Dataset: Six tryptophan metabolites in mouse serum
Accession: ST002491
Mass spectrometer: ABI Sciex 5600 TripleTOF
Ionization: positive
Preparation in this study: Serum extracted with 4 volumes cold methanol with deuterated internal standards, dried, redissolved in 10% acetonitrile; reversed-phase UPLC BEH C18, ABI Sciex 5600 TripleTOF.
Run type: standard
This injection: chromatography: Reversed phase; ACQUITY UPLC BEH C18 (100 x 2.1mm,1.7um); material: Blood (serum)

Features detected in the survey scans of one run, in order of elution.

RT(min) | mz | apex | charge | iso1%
7.33 | 311.147 | 1.2e2 | - | -
7.33 | 432.274 | 1.1e2 | - | -
7.33 | 56.942 | 5.7e1 | - | -
7.37 | 299.150 | 9.1e2 | 1 | 31
7.37 | 413.266 | 4.6e2 | - | -
7.37 | 241.884 | 3.3e2 | - | -
7.37 | 351.240 | 2.5e2 | - | -
7.37 | 330.195 | 1.9e2 | - | -
7.37 | 355.070 | 1.9e2 | - | -
7.37 | 241.070 | 1.7e2 | - | -
7.37 | 200.097 | 1.7e2 | - | -
7.37 | 177.090 | 1.7e2 | - | -
7.37 | 315.143 | 1.4e2 | - | -
7.37 | 214.113 | 1.4e2 | - | -
7.37 | 481.263 | 1.3e2 | - | -
7.37 | 109.943 | 1.2e2 | - | -
7.37 | 169.048 | 8.6e1 | - | -
7.37 | 241.143 | 6.2e1 | - | -
7.37 | 116.972 | 5.8e1 | - | -
7.41 | 165.076 | 3.7e2 | - | -
7.41 | 135.081 | 2.8e2 | - | -
7.41 | 211.094 | 2.8e2 | - | -
7.41 | 337.106 | 2.2e2 | - | -
7.41 | 171.100 | 1.7e2 | - | -
7.41 | 213.075 | 9.5e1 | - | -
7.41 | 249.111 | 9.4e1 | - | -
7.41 | 235.165 | 8.0e1 | - | -
7.41 | 181.122 | 7.1e1 | - | -
7.45 | 126.964 | 3.9e2 | - | -
7.45 | 417.245 | 2.8e2 | - | -
7.45 | 489.303 | 2.3e2 | - | -
7.45 | 383.105 | 1.9e2 | - | -
7.45 | 125.095 | 1.2e2 | - | -
7.45 | 223.989 | 1.2e2 | - | -
7.45 | 356.282 | 1.2e2 | - | -
7.45 | 183.064 | 1.2e2 | - | -
7.45 | 235.131 | 1.1e2 | - | -
7.45 | 141.091 | 1.0e2 | - | -
7.45 | 541.399 | 9.4e1 | - | -
7.45 | 107.085 | 8.4e1 | - | -
